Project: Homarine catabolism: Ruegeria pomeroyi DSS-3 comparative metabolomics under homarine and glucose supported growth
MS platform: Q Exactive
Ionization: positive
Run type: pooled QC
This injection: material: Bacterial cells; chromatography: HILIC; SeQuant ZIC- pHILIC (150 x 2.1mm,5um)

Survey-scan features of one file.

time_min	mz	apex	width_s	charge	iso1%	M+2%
13.03	261.0332	1.6e4	13	-	-	-
13.04	166.0711	4.8e4	105	-	-	-
13.04	94.5459	4.1e4	30	-	-	-
13.04	220.0067	2.8e4	12	-	-	-
13.04	218.9727	2.6e4	6	-	-	-
13.04	193.0459	2.0e4	11	-	-	-
13.06	301.0132	1.8e4	12	-	-	-
13.08	317.9410	2.0e4	66	-	-	-
13.09	156.1384	1.7e4	43	-	-	-
13.13	106.0528	2.3e4	16	-	-	-
13.14	484.1170	1.1e5	16	1	19	-
13.17	138.0914	6.5e4	44	-	-	-
13.19	244.9347	1.9e4	60	-	-	-
13.19	130.9667	1.9e4	20	-	-	-
13.19	260.9125	1.7e4	26	-	-	-
13.23	299.9429	3.7e4	62	-	-	-
13.23	162.9846	1.6e4	13	-	-	-
13.24	223.9867	3.7e4	71	1	25	-
13.24	219.0054	2.3e4	10	-	-	-
13.24	220.9197	2.0e4	70	-	-	-
13.26	123.0074	4.0e4	78	-	-	-
13.26	108.0576	1.7e4	4	-	-	-
13.29	143.1544	1.7e4	78	-	-	-
13.31	239.9643	2.8e4	42	-	-	-
13.31	427.0950	2.7e4	16	-	-	-
13.31	153.0329	2.2e4	65	-	-	-
13.32	186.9441	1.1e5	79	-	-	-
13.32	95.0496	2.7e4	70	-	-	-
13.32	198.9497	2.4e4	37	-	-	-
13.34	225.0208	6.4e4	80	-	-	-
13.34	239.0215	4.3e4	73	-	-	-
13.34	143.0109	3.2e4	68	-	-	-
13.34	202.9221	2.5e4	50	-	-	-
13.36	235.9131	1.6e4	47	-	-	-
13.39	162.9291	3.7e4	82	-	-	-
13.39	269.0106	3.6e4	74	-	-	-
13.39	238.9882	2.5e4	45	-	-	-
13.39	222.0243	2.1e4	73	-	-	-
13.40	199.0061	3.5e4	76	-	-	-
13.40	137.9804	3.0e4	54	-	-	-
13.40	275.0911	2.2e4	119	-	-	-
13.40	289.9583	1.7e4	71	-	-	-
13.42	62.9825	7.4e4	120	-	-	-
13.42	144.9275	5.5e4	76	-	-	-
13.44	94.5460	3.2e4	15	-	-	-
13.44	212.9860	2.4e4	79	-	-	-
13.44	122.9701	2.3e4	55	-	-	-
13.44	304.9369	2.0e4	59	-	-	-
13.44	405.9205	1.9e4	81	-	-	-
13.45	221.0234	7.5e4	74	-	-	-
13.45	140.0213	5.5e4	67	-	-	-
13.45	161.9989	4.5e4	74	-	-	-
13.45	78.9564	3.2e4	52	-	-	-
13.45	314.9978	2.1e4	71	-	-	-
13.45	220.9902	2.0e4	69	-	-	-
13.45	171.9595	1.9e4	76	-	-	-
13.47	163.0329	1.3e5	77	1	16	16
13.47	120.9725	1.2e5	78	-	-	-
13.47	219.9894	5.0e4	72	-	-	-
13.47	203.9558	4.4e4	76	-	-	-
13.47	261.9464	3.9e4	64	-	-	-
13.47	267.9765	2.7e4	61	-	-	-
13.47	201.0391	2.6e4	82	-	-	-
13.47	291.1298	2.6e4	7	-	-	-
13.47	328.9779	2.4e4	21	-	-	-
13.47	223.0209	2.4e4	58	-	-	-
13.47	226.0216	1.9e4	60	-	-	-
13.47	151.1312	1.7e4	125	-	-	-
13.48	199.0415	8.7e4	81	-	-	-
13.48	195.9745	6.8e4	75	-	-	-
13.48	182.0314	6.4e4	83	-	-	-
13.48	179.0540	2.3e4	78	-	-	-
13.48	227.0182	2.2e4	47	-	-	-
13.48	303.9591	2.2e4	40	-	-	-
13.48	226.9365	2.1e4	54	-	-	-
13.48	188.9417	1.9e4	66	-	-	-
13.48	136.9499	1.7e4	56	-	-	-
13.48	241.0189	1.7e4	70	-	-	-
13.48	274.9857	1.7e4	63	-	-	-
13.50	313.0004	6.4e4	80	-	-	-
13.50	202.9177	3.3e4	57	-	-	-
13.50	261.0057	1.7e4	49	-	-	-
13.50	72.0451	1.7e4	16	-	-	-
13.51	259.0083	4.1e4	81	-	-	-
13.51	257.9742	1.7e4	73	-	-	-
13.53	179.9969	2.3e4	40	-	-	-
13.53	239.9849	2.2e4	73	-	-	-
13.53	252.0455	1.7e4	32	-	-	-
13.55	94.5459	4.3e4	9	-	-	-
13.55	253.9649	2.8e4	56	-	-	-
13.55	258.9165	1.7e4	51	-	-	-
13.56	95.0444	5.1e4	59	-	-	-
13.56	198.0090	2.9e4	33	-	-	-
13.58	237.0011	3.9e4	75	-	-	-
13.60	141.0004	5.1e4	9	-	-	-
13.60	432.0465	3.1e4	14	-	-	-
13.60	200.0424	2.4e4	45	-	-	-
13.60	236.9533	1.8e4	70	-	-	-
13.60	187.9449	1.8e4	72	-	-	-
13.64	391.0324	5.9e4	11	-	-	-
13.64	167.0679	4.4e4	135	-	-	-
13.64	106.0530	2.2e4	99	-	-	-
13.64	368.0536	1.9e4	11	-	-	-
13.66	151.0353	1.1e5	140	1	16	-
13.66	184.0751	3.8e4	91	-	-	-
13.66	105.0450	3.4e4	65	-	-	-
13.66	157.0420	2.8e4	16	-	-	-
13.66	149.0599	1.8e4	120	-	-	-
13.66	364.0653	1.6e4	12	-	-	-
13.68	141.0004	5.1e4	8	-	-	-
13.69	222.0574	1.8e4	50	-	-	-
13.71	278.0636	4.4e4	11	-	-	-
13.71	283.0190	4.0e4	13	-	-	-
13.71	127.0391	3.2e4	14	-	-	-
13.71	437.9967	1.9e4	72	-	-	-
13.72	277.1034	8.9e4	10	-	-	-
13.72	225.0156	2.6e4	11	-	-	-
13.72	240.0223	1.9e4	62	-	-	-
13.74	141.0738	2.2e4	10	-	-	-
13.74	243.0264	1.7e4	14	-	-	-
13.75	98.9847	3.1e4	16	-	-	-
13.75	261.0371	2.9e4	13	-	-	-
13.79	141.0003	5.1e4	4	-	-	-
13.79	284.9881	2.4e4	43	-	-	-
13.80	278.0283	2.7e4	11	-	-	-
13.80	167.0469	2.2e4	30	-	-	-
13.80	233.1121	1.9e4	30	-	-	-
13.80	140.0107	1.7e4	24	-	-	-
13.82	155.9819	5.1e4	78	-	-	-
13.82	240.9983	3.0e4	69	-	-	-
13.82	125.0448	2.9e4	65	-	-	-
13.82	314.0015	2.1e4	45	-	-	-
13.82	259.1475	1.7e4	29	-	-	-
13.83	237.9874	5.9e4	72	-	-	-
13.83	91.0508	3.8e4	66	-	-	-
13.83	125.1075	1.9e4	44	-	-	-
13.85	141.0004	6.6e4	28	-	-	-
13.85	112.0621	3.4e4	26	-	-	-
13.85	96.9578	3.2e4	56	-	-	-
13.85	231.9830	2.9e4	72	-	-	-
13.85	245.9686	2.0e4	70	-	-	-
13.85	181.0115	1.9e4	20	-	-	-
13.85	167.1068	1.9e4	68	-	-	-
13.85	224.0999	1.7e4	25	-	-	-
13.87	570.9988	2.9e4	26	-	-	-
13.87	83.0153	1.9e4	125	-	-	-
13.87	222.9527	1.8e4	47	-	-	-
13.87	263.0875	1.7e4	9	-	-	-
13.88	169.0459	2.2e4	28	-	-	-
13.88	744.0822	2.0e4	19	-	-	-
13.90	183.0285	6.7e4	83	-	-	-
13.90	95.0496	2.8e4	42	-	-	-
13.91	84.0120	1.9e4	35	-	-	-
13.91	529.9725	1.7e4	17	-	-	-
13.93	126.0415	2.6e4	105	-	-	-
13.93	146.0932	1.9e4	42	-	-	-
13.94	199.1806	1.7e4	133	-	-	-
13.96	212.0741	2.5e4	33	-	-	-
13.97	82.0144	1.1e5	139	-	-	-
13.97	340.0811	3.7e4	13	-	-	-
13.99	142.0518	7.3e4	84	-	-	-
13.99	217.0072	3.0e4	9	-	-	-
13.99	279.1591	2.7e4	142	-	-	-
14.01	138.9689	2.4e4	41	-	-	-
14.01	100.0510	1.8e4	25	-	-	-
14.01	164.1364	1.7e4	123	-	-	-
14.02	203.0067	3.0e4	22	-	-	-
14.02	150.1126	2.6e4	35	-	-	-
14.02	222.9111	2.2e4	15	-	-	-
14.04	91.0548	3.6e4	101	-	-	-
14.04	298.9470	3.4e4	8	-	-	-
14.04	272.1428	2.6e4	21	-	-	-
14.04	243.2068	1.8e4	32	-	-	-
14.04	180.8945	1.8e4	10	-	-	-
14.04	157.0739	1.7e4	23	-	-	-
14.05	164.1262	8.2e4	31	-	-	-
14.05	282.9696	4.9e4	11	-	-	-
14.05	164.9206	4.5e4	10	-	-	-
14.05	299.9813	3.1e4	9	-	-	-
14.05	242.9897	2.3e4	10	-	-	-
14.05	284.9669	2.0e4	7	-	-	-
14.05	239.9228	1.7e4	12	-	-	-
14.07	223.9451	6.9e4	11	-	-	-
14.07	183.9652	3.3e4	13	-	-	-
14.07	284.0037	3.3e4	8	-	-	-
14.07	266.0056	3.1e4	12	-	-	-
14.07	348.9674	2.7e4	8	-	-	-
14.07	303.9019	2.3e4	8	-	-	-
14.07	195.0252	2.0e4	23	-	-	-
14.07	635.1320	2.0e4	8	-	-	-
14.09	270.1481	5.1e4	7	-	-	-
14.09	240.9570	2.9e4	9	-	-	-
14.09	344.9283	2.0e4	5	-	-	-
14.09	158.9126	1.7e4	8	-	-	-
14.10	322.9466	8.8e4	7	1	12	21
14.10	142.9386	8.6e4	12	-	-	-
14.10	100.0248	5.9e4	105	-	-	-
14.10	262.8879	4.2e4	7	-	-	-
14.10	384.9341	3.5e4	8	-	-	-
14.10	401.8691	3.0e4	7	-	-	-
14.10	256.2635	2.8e4	124	-	-	-
14.10	338.9237	2.7e4	7	-	-	-
14.10	442.8833	1.7e4	6	-	-	-
14.10	673.0732	1.6e4	9	-	-	-
14.12	257.9325	3.4e4	7	-	-	-
14.12	420.9010	2.6e4	6	-	-	-
14.12	281.9201	2.6e4	6	-	-	-
14.12	412.8904	1.9e4	7	-	-	-
14.12	154.0863	1.8e4	24	-	-	-
14.13	396.9139	7.7e4	7	1	19	28
14.13	307.0832	6.2e4	15	-	-	-
14.13	475.8367	2.5e4	7	-	-	-
14.13	259.0989	2.0e4	5	-	-	-
14.13	831.0677	1.8e4	7	-	-	-
14.13	166.0500	1.6e4	32	-	-	-
14.15	615.1570	6.6e4	11	1	23	-
14.15	674.0734	4.4e4	13	-	-	-
14.15	585.8751	3.8e4	7	-	-	-
14.15	128.0708	1.9e4	24	-	-	-
14.16	669.0792	1.5e5	11	1	24	45
14.16	191.1027	7.3e4	13	-	-	-
14.16	470.8814	6.8e4	7	-	-	-
14.16	700.8684	3.9e4	7	-	-	-
14.16	259.0922	3.5e4	9	-	-	-
14.16	472.8782	3.0e4	7	-	-	-
14.16	132.1021	2.2e4	110	-	-	-
14.16	486.8578	2.1e4	7	-	-	-
14.18	614.1623	1.5e5	12	-	-	-
14.18	226.1591	2.3e4	75	-	-	-
14.18	815.8607	2.2e4	6	-	-	-
14.18	256.2272	2.2e4	70	-	-	-
14.18	164.1364	1.7e4	37	-	-	-
14.18	228.2323	1.7e4	45	-	-	-
14.19	94.5457	5.3e4	15	-	-	-
14.19	156.1021	2.6e4	58	-	-	-
14.19	676.0717	2.3e4	10	-	-	-
14.21	250.9879	6.0e4	32	-	-	-
14.21	97.0845	2.2e4	47	-	-	-
14.21	212.1435	2.2e4	157	-	-	-
14.21	151.0967	2.1e4	53	-	-	-
14.21	556.1377	1.7e4	5	-	-	-
14.23	711.1270	1.2e5	14	1	43	19
14.23	85.0766	5.6e4	4	-	-	-
14.23	767.0460	3.4e4	11	-	-	-
14.23	536.1652	3.2e4	28	-	-	-
14.23	136.9710	2.4e4	89	-	-	-
14.23	233.9147	1.7e4	18	-	-	-
14.24	102.0343	4.6e4	62	-	-	-
14.24	177.0451	2.8e4	8	-	-	-
14.26	319.9877	6.4e4	15	-	-	-
14.27	278.0117	4.2e4	16	-	-	-
14.27	210.0584	2.2e4	23	-	-	-
14.27	233.1121	1.8e4	27	-	-	-
14.27	353.0556	1.7e4	15	-	-	-
14.29	292.9420	1.6e5	13	-	-	-
14.29	218.9747	1.4e5	20	-	-	-
14.29	294.9751	1.1e5	11	1	22	21
14.29	481.9035	9.6e4	10	-	-	-
14.29	367.9711	7.2e4	12	-	-	-
14.29	135.0321	7.1e4	9	-	-	-
14.29	880.4885	5.8e4	12	1	70	38
14.29	293.9909	3.8e4	10	-	-	-
14.29	153.9571	3.3e4	11	-	-	-
14.29	211.1694	2.3e4	98	-	-	-
14.29	217.0888	1.8e4	25	-	-	-
14.29	535.5066	1.7e4	7	-	-	-
14.29	224.0997	1.7e4	10	-	-	-
14.30	365.0107	1.6e5	9	-	-	-
14.30	575.9770	1.6e5	9	-	-	-
14.30	350.9319	1.2e5	10	1	13	33
14.30	232.9910	1.2e5	9	-	-	-
14.30	460.9829	1.1e5	8	-	-	-
14.30	366.9096	9.1e4	11	-	-	-
14.30	179.0097	8.2e4	12	-	-	-
14.30	249.0201	7.9e4	9	-	-	-
14.30	250.0258	6.3e4	9	-	-	-
14.30	482.9651	5.9e4	10	-	-	-
14.30	765.4948	5.6e4	9	1	79	-
14.30	94.5460	5.1e4	19	-	-	-
14.30	345.9889	4.9e4	8	-	-	-
14.30	364.0137	4.6e4	9	-	-	-
14.30	235.9506	4.5e4	11	-	-	-
14.30	650.5004	4.1e4	9	1	51	-
14.30	690.9715	3.2e4	7	-	-	-
14.30	462.9789	2.6e4	5	-	-	-
14.30	711.9902	2.5e4	7	-	-	-
14.30	596.9962	2.5e4	6	-	-	-
14.30	130.9666	2.3e4	61	-	-	-
14.30	469.9193	2.3e4	8	-	-	-
14.30	599.9540	2.3e4	8	-	-	-
14.30	234.1853	2.1e4	30	-	-	-
14.30	268.9510	2.0e4	9	-	-	-
14.30	167.1067	1.9e4	16	-	-	-
14.30	227.0628	1.9e4	27	-	-	-
14.30	142.1228	1.9e4	35	-	-	-
14.30	880.9874	1.8e4	9	-	-	-
14.32	252.9771	1.7e5	13	-	-	-
14.32	695.9140	1.4e5	15	1	22	52
14.32	407.9360	8.5e4	9	-	-	-
14.32	138.0914	7.7e4	160	-	-	-
14.32	597.9592	6.6e4	15	-	-	-
14.32	134.0248	6.4e4	10	-	-	-
14.32	810.9075	6.4e4	20	1	27	44
14.32	336.0016	5.1e4	10	-	-	-
14.32	712.9521	4.6e4	14	-	-	-
14.32	368.9425	4.1e4	10	-	-	-
14.32	577.9735	3.8e4	8	-	-	-
14.32	711.8911	3.8e4	16	-	-	-
14.32	367.9587	2.8e4	10	-	-	-
14.32	492.3238	2.5e4	24	-	-	-
14.32	420.3317	2.4e4	47	-	-	-
14.32	598.8937	2.2e4	10	-	-	-
14.32	231.9938	2.2e4	9	-	-	-
14.32	144.1384	2.0e4	57	-	-	-
14.33	262.0343	1.6e5	15	1	16	23
14.33	333.9686	1.4e5	13	-	-	-
14.33	134.0273	6.0e4	10	-	-	-
14.33	596.8975	5.3e4	14	-	-	-
14.33	201.1023	3.2e4	32	-	-	-
14.33	198.1490	2.9e4	47	-	-	-
14.33	239.0182	2.7e4	10	-	-	-
14.33	161.9708	2.7e4	13	-	-	-
14.33	310.9526	2.5e4	11	-	-	-
14.33	232.9991	2.5e4	8	-	-	-
14.33	208.1698	1.7e4	45	-	-	-
14.33	301.0278	1.6e4	6	-	-	-
14.35	116.0015	6.1e4	11	-	-	-
14.35	236.9854	4.5e4	19	-	-	-
14.35	84.0580	2.3e4	13	-	-	-
14.35	97.0653	2.0e4	72	-	-	-
14.35	294.9380	1.7e4	6	-	-	-
14.35	483.8993	1.7e4	10	-	-	-
14.35	192.1748	1.6e4	16	-	-	-
14.37	245.0247	1.7e5	18	1	11	-
14.37	103.9561	2.7e4	14	-	-	-
14.37	222.1125	2.3e4	104	-	-	-
14.37	827.9459	2.2e4	18	-	-	-
14.37	151.1311	1.8e4	13	-	-	-
14.38	278.0872	2.0e4	7	-	-	-
14.38	825.4671	1.8e4	7	-	-	-
14.43	248.0765	5.4e4	10	-	-	-
14.43	170.1176	3.8e4	604	-	-	-
14.43	336.3261	2.7e4	46	-	-	-
14.43	199.1694	1.8e4	187	-	-	-
14.43	224.0998	1.8e4	47	-	-	-
14.43	128.0708	1.8e4	36	-	-	-
14.45	171.0844	1.7e4	58	-	-	-
14.47	95.0496	2.7e4	20	-	-	-
14.47	702.8642	1.7e4	6	-	-	-
14.48	141.0005	5.9e4	27	-	-	-
14.48	700.8694	3.6e4	5	-	-	-
14.48	815.8610	2.3e4	5	-	-	-
14.48	601.8511	1.8e4	7	-	-	-
14.50	470.8816	7.8e4	8	-	-	-
14.50	585.8755	3.9e4	8	-	-	-
14.50	420.9010	3.7e4	6	-	-	-
14.50	472.8777	2.6e4	8	-	-	-
14.50	494.8687	2.5e4	27	-	-	-
14.50	412.8903	2.0e4	9	-	-	-
14.50	73.5325	1.9e4	53	-	-	-
14.50	590.8302	1.8e4	5	-	-	-
14.50	124.0759	1.8e4	11	-	-	-
14.51	396.9138	8.0e4	8	1	16	26
14.51	229.1992	4.2e4	384	-	-	-
14.51	338.9238	3.5e4	11	-	-	-
14.51	257.9325	3.1e4	10	-	-	-
14.51	486.8579	2.7e4	10	-	-	-
14.51	475.8367	2.6e4	8	-	-	-
14.51	240.1424	2.2e4	60	-	-	-
14.51	230.2478	1.6e4	38	-	-	-
14.53	297.8973	2.2e4	17	-	-	-
14.53	417.8449	1.9e4	6	-	-	-
14.55	322.9465	9.7e4	11	1	14	22
14.55	183.9652	5.4e4	20	-	-	-
14.55	270.1483	4.2e4	8	-	-	-
14.55	384.9341	4.0e4	11	-	-	-
14.55	401.8692	3.4e4	8	-	-	-
14.55	158.9126	2.3e4	24	-	-	-
14.55	442.8830	2.2e4	10	-	-	-
14.55	200.0881	1.9e4	13	-	-	-
14.55	477.9057	1.8e4	8	-	-	-
14.55	156.1383	1.8e4	8	-	-	-
14.56	142.9386	9.4e4	23	-	-	-
14.56	262.8880	4.5e4	12	-	-	-
14.56	242.9897	2.7e4	32	-	-	-
14.56	344.9284	1.9e4	23	-	-	-
14.56	355.3683	1.8e4	23	-	-	-
14.58	226.9764	3.6e4	27	-	-	-
14.58	348.9672	3.4e4	30	-	-	-
14.58	225.9798	2.3e4	33	-	-	-
14.58	281.9201	2.3e4	9	-	-	-
14.59	303.9019	3.3e4	20	-	-	-
14.59	94.5468	3.2e4	26	-	-	-
14.61	281.9832	2.9e4	23	-	-	-
14.61	178.0580	2.0e4	39	-	-	-
14.63	356.0760	2.6e4	10	-	-	-
14.63	283.9705	2.2e4	32	-	-	-
14.63	406.9163	1.9e4	13	-	-	-
14.64	164.1262	7.8e4	44	-	-	-
14.64	164.9206	5.3e4	34	-	-	-
